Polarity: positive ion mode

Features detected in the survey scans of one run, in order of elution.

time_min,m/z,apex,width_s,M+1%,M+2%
16.37,728.695,1.8e1,3,-,-
16.37,478.434,1.0e1,3,-,-
16.38,537.517,3.0e1,4,-,-
16.38,586.546,2.7e1,5,-,-
16.38,629.579,2.4e1,7,-,-
16.38,706.714,2.3e1,9,-,-
16.38,584.612,1.9e1,6,-,-
16.38,215.126,1.6e1,6,-,-
16.38,145.960,1.6e1,5,-,-
16.38,671.625,1.5e1,6,-,-
16.38,186.979,1.3e1,4,-,-
16.38,556.469,1.1e1,3,-,-
16.39,548.513,3.5e1,6,-,-
16.39,512.519,3.4e1,5,53,-
16.39,589.555,3.2e1,3,-,-
16.39,537.530,2.4e1,4,-,-
16.39,612.642,2.0e1,3,-,-
16.39,549.531,2.0e1,4,-,-
16.40,184.990,3.5e1,12,-,-
16.40,510.500,3.3e1,3,-,-
16.40,521.493,2.9e1,5,-,-
16.40,112.087,2.0e1,4,-,-
16.40,443.349,1.5e1,7,-,-
16.41,562.529,4.7e1,10,-,-
16.41,610.634,4.6e1,7,-,-
16.41,574.546,3.5e1,7,-,-
16.41,509.490,2.5e1,7,-,-
16.41,484.490,1.9e1,6,-,-
16.41,655.611,1.7e1,3,-,-
16.41,544.495,1.5e1,5,-,-
16.41,607.593,4.7e1,8,-,-
16.41,640.588,2.7e1,5,-,-
16.41,546.510,2.4e1,4,-,-
16.41,530.473,1.7e1,3,-,-
16.41,712.681,1.4e1,7,-,-
16.42,620.611,5.8e1,12,-,-
16.42,594.592,5.6e1,5,-,-
16.42,590.567,5.0e1,8,-,-
16.42,577.553,4.3e1,6,-,-
16.42,678.685,4.1e1,6,-,-
16.42,616.580,3.9e1,15,-,-
16.42,524.519,3.5e1,5,-,-
16.42,690.692,2.7e1,4,-,-
16.42,572.519,2.5e1,5,-,-
16.42,601.547,2.3e1,5,-,-
16.42,708.379,2.2e1,3,-,-
16.42,543.473,1.4e1,5,-,-
16.42,171.156,1.4e1,5,-,-
16.43,646.640,4.1e1,6,-,-
16.43,686.648,3.3e1,6,-,-
16.43,525.520,2.5e1,8,-,-
16.44,566.569,6.2e1,4,-,-
16.44,591.561,3.8e1,7,-,-
16.44,603.575,2.8e1,7,-,-
16.44,545.484,2.3e1,8,-,-
16.44,494.476,1.8e1,10,-,-
16.45,612.198,4.6e1,6,-,-
16.45,581.583,3.6e1,6,-,-
16.45,136.024,3.3e1,6,-,-
16.45,589.544,2.9e1,4,-,-
16.45,539.536,2.4e1,7,-,-
16.45,186.985,1.5e1,5,-,-
16.45,503.437,1.0e1,4,-,-
16.46,597.628,2.0e1,5,-,-
16.46,640.702,1.5e1,6,-,-
16.46,758.735,1.4e1,4,-,-
16.46,610.616,4.4e1,8,-,-
16.46,615.580,2.3e1,5,-,-
16.46,406.340,2.2e1,3,-,-
16.46,105.959,1.4e1,9,-,-
16.46,112.518,9.1e0,5,-,-
16.47,638.664,3.5e1,7,-,-
16.47,638.229,2.6e1,3,-,-
16.47,670.628,2.6e1,6,-,-
16.47,519.474,2.2e1,7,-,-
16.47,571.490,2.0e1,3,-,-
16.47,505.455,1.5e1,4,-,-
16.47,738.678,1.0e1,3,-,-
16.48,629.569,3.1e1,3,-,-
16.48,182.193,2.8e1,5,-,-
16.48,553.555,2.5e1,4,-,-
16.48,613.190,2.3e1,5,-,-
16.48,570.589,1.6e1,4,-,-
16.48,157.091,1.5e1,5,-,-
16.48,503.420,1.1e1,5,-,-
16.49,102.130,4.6e1,26,-,-
16.49,568.588,4.6e1,6,-,-
16.49,609.607,4.1e1,9,-,-
16.49,672.646,3.1e1,4,-,-
16.49,577.546,2.6e1,3,-,-
16.49,507.475,1.8e1,4,-,-
16.49,145.963,1.5e1,7,-,-
16.50,338.344,4.5e1,3,-,-
16.50,582.592,4.5e1,4,-,-
16.50,664.671,4.1e1,3,-,-
16.50,680.697,2.6e1,5,-,-
16.50,520.476,2.5e1,5,-,-
16.50,639.225,1.8e1,4,-,-
16.50,712.664,1.5e1,7,-,-
16.50,541.563,1.5e1,7,-,-
16.50,497.493,1.3e1,4,-,-
16.50,141.962,1.2e1,4,-,-
16.50,489.413,1.2e1,4,-,-
16.51,612.189,5.2e1,5,-,-
16.51,618.599,4.8e1,7,-,-
16.51,591.572,3.7e1,6,-,-
16.51,575.533,3.0e1,9,-,-
16.51,589.557,2.6e1,6,-,-
16.51,642.602,2.1e1,3,-,-
16.51,684.632,1.4e1,5,-,-
16.52,590.573,4.7e1,3,-,-
16.52,602.560,3.5e1,6,-,-
16.52,512.526,2.6e1,4,-,-
16.52,100.513,2.1e1,4,-,-
16.52,491.423,1.4e1,5,-,-
16.52,550.543,4.7e1,8,-,-
16.52,624.632,4.6e1,6,-,-
16.52,600.543,3.0e1,4,-,-
16.52,704.709,2.8e1,4,-,-
16.52,643.618,2.5e1,4,-,-
16.52,586.543,2.0e1,3,-,-
16.52,486.514,9.1e0,3,-,-
16.53,630.598,4.1e1,6,-,-
16.53,562.530,3.6e1,8,-,-
16.53,624.225,2.2e1,5,-,-
16.53,112.090,1.9e1,7,-,-
16.53,140.998,1.6e1,4,-,-
16.53,583.477,1.4e1,4,-,-
16.53,158.968,1.1e1,4,-,-
16.54,552.557,4.9e1,5,-,-
16.54,595.607,4.4e1,7,-,-
16.54,540.552,3.6e1,9,-,-
16.54,605.575,3.4e1,10,-,-
16.54,588.557,3.0e1,6,-,-
16.54,561.523,2.9e1,13,-,-
16.54,633.622,2.8e1,5,-,-
16.54,553.542,2.6e1,6,-,-
16.54,556.586,2.1e1,5,-,-
16.55,338.351,4.5e1,6,-,-
16.55,588.549,3.7e1,3,-,-
16.56,636.629,4.3e1,4,-,-
16.56,666.677,3.2e1,4,-,-
16.56,692.677,2.7e1,4,-,-
16.56,645.609,2.2e1,11,-,-
16.56,523.511,1.8e1,4,-,-
16.56,556.459,1.1e1,4,-,-
16.57,596.612,5.3e1,19,-,-
16.57,631.593,3.9e1,6,-,-
16.57,621.604,3.7e1,7,-,-
16.57,103.959,2.8e1,36,-,-
16.57,686.664,2.7e1,10,-,-
16.57,585.514,2.1e1,6,-,-
16.57,157.086,1.4e1,4,-,-
16.57,146.985,4.6e1,33,-,-
16.57,610.614,4.1e1,5,-,-
16.57,273.175,3.2e1,9,-,-
16.57,637.653,2.6e1,4,-,-
16.57,406.341,2.2e1,5,-,-
16.57,698.642,2.1e1,6,-,-
16.57,701.681,1.5e1,4,-,-
16.58,608.620,4.7e1,5,-,-
16.58,644.620,3.4e1,3,-,-
16.58,524.507,3.2e1,4,-,-
16.58,633.612,3.2e1,6,-,-
16.58,574.528,3.1e1,5,-,-
16.58,551.537,3.0e1,8,-,-
16.58,182.195,2.9e1,11,-,-
16.58,635.618,2.9e1,5,-,-
16.58,559.500,2.4e1,4,-,-
16.58,528.551,1.5e1,4,-,-
16.58,140.997,1.1e1,2,-,-
16.58,486.511,9.1e0,3,-,-
16.59,618.606,5.1e1,6,-,-
16.59,550.535,4.6e1,5,-,-
16.59,662.664,3.9e1,11,-,-
16.59,601.557,3.5e1,6,-,-
16.59,577.546,3.2e1,4,-,-
16.59,656.623,2.7e1,3,-,-
16.59,129.990,1.1e1,9,-,-
16.60,606.608,5.0e1,3,-,-
16.60,562.541,3.9e1,9,-,-
16.60,565.564,3.1e1,12,-,-
16.60,673.641,1.6e1,4,-,-
16.60,705.636,1.6e1,5,-,-
16.60,449.377,1.1e1,6,-,-
16.61,660.652,3.1e1,3,-,-
16.62,630.611,3.6e1,4,-,-
16.62,605.591,3.3e1,7,-,-
16.62,579.571,3.3e1,6,-,-
16.62,645.618,3.2e1,5,-,-
16.62,586.530,2.2e1,4,-,-
16.62,541.557,1.2e1,4,-,-
16.63,666.658,3.3e1,5,-,-
16.63,667.685,1.5e1,4,-,-
16.63,519.471,1.5e1,2,-,-
16.63,149.936,1.1e1,4,-,-
16.63,594.605,5.9e1,7,-,-
16.63,620.619,5.3e1,15,-,-
16.63,576.547,3.7e1,4,-,-
16.63,646.632,3.7e1,3,-,-
16.64,597.603,2.0e1,6,-,-
16.65,582.598,4.9e1,7,-,-
16.65,546.504,2.0e1,8,-,-
16.65,511.505,1.7e1,16,-,-
16.66,621.622,3.6e1,5,-,-
16.66,560.528,2.6e1,5,-,-
16.66,509.480,1.3e1,4,-,-
16.67,676.675,3.2e1,11,-,-
16.67,672.651,3.2e1,4,-,-
16.67,112.086,1.4e1,5,-,-
16.67,105.956,1.4e1,10,-,-
16.67,124.090,1.0e1,5,-,-
16.68,562.533,3.5e1,5,-,-
16.68,621.610,2.5e1,5,-,-
16.68,226.954,1.1e1,4,-,-
16.68,487.391,1.1e1,3,-,-
16.68,609.610,3.6e1,11,-,-
16.68,507.466,1.7e1,5,-,-
16.69,536.518,2.9e1,4,-,-
16.69,229.143,1.1e1,3,-,-
16.70,371.321,6.0e1,6,-,-
16.70,565.556,3.6e1,10,-,-
16.70,581.574,3.2e1,6,-,-
16.70,675.658,2.1e1,3,-,-
16.70,613.547,2.0e1,4,-,-
16.70,573.518,1.9e1,6,-,-
16.70,569.473,1.4e1,3,-,-
16.71,604.589,5.4e1,5,-,-
16.71,102.130,4.3e1,3,-,-
16.71,632.620,4.2e1,7,58,-
16.71,593.578,3.2e1,3,-,-
16.71,526.534,3.1e1,9,-,-
16.71,551.530,2.8e1,3,-,-
16.71,508.492,2.1e1,6,-,-
16.71,464.401,1.1e1,3,-,-
16.72,589.547,2.8e1,8,-,-
16.72,583.596,2.3e1,7,-,-
16.72,496.478,2.2e1,6,-,-
16.72,670.630,1.8e1,5,-,-
16.72,515.417,1.3e1,4,-,-
16.72,730.733,1.3e1,2,-,-
16.73,580.577,5.4e1,4,-,-
16.73,182.196,4.3e1,7,-,-
16.73,616.567,4.1e1,6,-,-
16.73,273.171,3.1e1,5,-,-
16.73,136.026,2.1e1,2,-,-
16.73,509.496,1.8e1,4,-,-
16.73,484.480,1.7e1,5,-,-
16.73,498.499,1.4e1,3,-,-
16.74,606.595,5.7e1,4,-,-
16.74,590.561,5.0e1,5,-,-
16.74,662.655,3.8e1,6,-,-
16.74,338.346,3.7e1,4,-,-
16.74,167.043,1.8e1,3,-,-
16.74,582.596,5.6e1,7,-,-
16.74,540.554,3.4e1,4,-,-
16.74,734.715,1.5e1,3,-,-
16.74,731.725,1.4e1,5,-,-
16.75,644.608,4.1e1,12,-,-
16.75,607.593,3.8e1,11,-,-
16.75,626.600,2.9e1,3,-,-
16.75,698.667,1.5e1,4,-,-
16.75,265.966,1.4e1,3,-,-
16.75,722.729,1.2e1,4,-,-
16.75,355.281,1.1e1,6,-,-
16.76,650.654,4.3e1,9,-,-
16.76,624.641,4.2e1,9,-,-
16.76,630.587,3.5e1,7,-,-
16.76,575.537,3.0e1,5,-,-
16.76,112.087,1.6e1,4,-,-
16.76,728.662,1.3e1,4,-,-
16.76,124.087,1.1e1,4,-,-
16.77,594.593,6.2e1,13,62,-
16.77,622.625,5.9e1,16,39,-
16.77,552.549,5.5e1,18,-,-
16.77,632.610,4.5e1,4,-,-
16.77,692.695,3.2e1,6,64,-
16.77,690.675,3.0e1,4,-,-
16.77,549.522,2.4e1,11,-,-
16.77,597.503,1.2e1,4,-,-
16.78,591.566,3.5e1,9,-,-
16.78,601.546,2.8e1,12,-,-
16.78,523.503,2.4e1,4,-,-
16.78,560.520,2.3e1,6,-,-
16.78,673.645,2.1e1,6,-,-
16.78,217.106,1.7e1,5,-,-
16.79,563.531,3.6e1,11,-,-
16.79,545.478,2.2e1,5,-,-
16.79,656.614,2.1e1,5,-,-
16.79,437.371,1.6e1,4,-,-
16.79,589.553,3.3e1,5,-,-
16.79,658.641,2.9e1,4,-,-
16.79,532.475,2.3e1,5,-,-
16.79,505.457,2.2e1,5,-,-
16.79,136.026,2.0e1,11,-,-
16.79,359.246,1.1e1,5,-,-
16.80,592.584,6.2e1,6,-,-
16.80,650.663,4.4e1,9,-,-
16.80,572.511,2.1e1,6,-,-
16.80,587.537,2.0e1,6,-,-
16.80,627.561,1.5e1,3,-,-
16.80,493.456,1.3e1,4,-,-
16.81,538.169,3.5e1,4,-,-
16.81,575.525,3.4e1,12,-,-
16.81,579.566,3.3e1,11,-,-
16.81,406.337,2.8e1,5,-,-
16.81,647.620,2.7e1,4,-,-
16.81,560.515,2.6e1,11,-,-
16.81,597.622,1.9e1,5,-,-
16.81,124.091,1.3e1,4,-,-
16.82,631.592,2.7e1,4,-,-
16.82,688.683,2.7e1,3,-,-
16.82,250.184,2.2e1,3,-,-
16.82,573.521,2.2e1,4,-,-
16.83,537.170,5.0e1,3,-,-
16.83,523.509,3.0e1,4,-,-
16.83,533.489,2.3e1,6,-,-
16.83,584.626,1.9e1,3,-,-
16.83,487.380,1.7e1,5,-,-
16.83,171.155,1.2e1,6,-,-
16.84,636.643,5.0e1,3,-,-
16.84,623.616,3.6e1,6,-,-
16.84,581.596,2.8e1,3,-,-
16.84,524.521,2.7e1,5,-,-
16.84,537.521,2.6e1,3,-,-
16.84,506.483,1.4e1,6,-,-
16.84,566.570,5.1e1,10,-,-
16.84,534.501,3.3e1,6,-,-
16.84,436.347,1.7e1,5,-,-
16.84,509.495,1.4e1,7,-,-
16.85,592.579,5.8e1,6,-,-
16.85,608.611,5.6e1,9,64,-
16.85,604.575,4.6e1,5,-,-
16.85,704.696,3.1e1,7,-,-
16.85,657.597,2.5e1,8,-,-
16.85,641.597,2.0e1,7,-,-
16.85,542.573,1.8e1,5,-,-
16.85,490.448,1.2e1,5,-,-
16.85,466.424,1.0e1,6,-,-
16.86,610.626,3.9e1,7,-,-
16.86,551.531,3.6e1,4,-,-
16.87,618.595,5.6e1,4,-,-
16.87,391.292,4.9e1,6,-,-
16.87,217.111,2.6e1,9,-,-
16.87,414.272,2.4e1,4,-,-
16.87,626.633,1.7e1,6,-,-
16.87,502.433,1.0e1,3,-,-
16.88,564.544,4.2e1,4,-,-
16.88,568.586,4.1e1,7,-,-
16.88,690.678,2.9e1,5,-,-
16.88,265.968,1.4e1,4,-,-
16.88,259.154,1.1e1,3,-,-
16.88,468.452,1.1e1,4,-,-
16.89,102.131,4.6e1,12,-,-
16.89,563.536,3.3e1,7,-,-
16.89,621.632,2.6e1,6,-,-
16.90,620.599,5.5e1,3,-,-
16.90,526.535,3.6e1,4,-,-
16.90,619.588,3.5e1,6,-,-
16.90,644.619,3.4e1,9,-,-
16.90,554.553,3.3e1,4,-,-
16.90,589.545,3.1e1,7,-,-
16.90,549.518,2.8e1,6,-,-
16.90,696.657,2.3e1,6,-,-
16.90,331.213,1.0e1,3,-,-
16.90,648.637,4.7e1,5,-,-
16.90,588.541,4.5e1,7,-,-
16.90,540.551,3.0e1,10,-,-
16.90,663.660,2.2e1,9,-,-
16.90,653.571,1.7e1,7,-,-
16.90,720.736,1.5e1,4,-,-
16.90,517.463,1.0e1,4,-,-
16.91,607.594,3.9e1,4,-,-
16.91,610.617,3.7e1,4,-,-
16.91,574.529,3.6e1,5,-,-
16.91,273.178,3.5e1,6,-,-
16.91,591.570,3.3e1,4,-,-
16.91,656.619,3.2e1,10,-,-
16.91,182.193,3.2e1,6,-,-
16.91,686.646,2.8e1,4,-,-
16.91,627.578,2.6e1,6,-,-
16.91,532.476,2.4e1,8,-,-
16.91,689.686,1.9e1,3,-,-
16.92,632.605,5.9e1,8,-,-
16.92,646.624,5.0e1,14,-,-
16.92,666.645,3.4e1,4,-,-
16.92,480.444,1.6e1,4,-,-
16.92,732.737,1.5e1,4,-,-
16.93,636.638,4.9e1,7,-,-
16.93,537.521,3.5e1,4,-,-
16.93,656.604,2.6e1,8,-,-
16.93,533.476,2.2e1,7,-,-
16.93,529.450,2.1e1,5,-,-
16.93,519.472,2.1e1,6,-,-
16.93,712.671,1.9e1,5,-,-
16.93,124.090,1.1e1,5,-,-
16.94,580.590,5.2e1,9,-,-
16.94,604.584,4.3e1,6,-,-
16.94,567.564,3.5e1,5,-,-
16.94,628.575,3.2e1,5,-,-
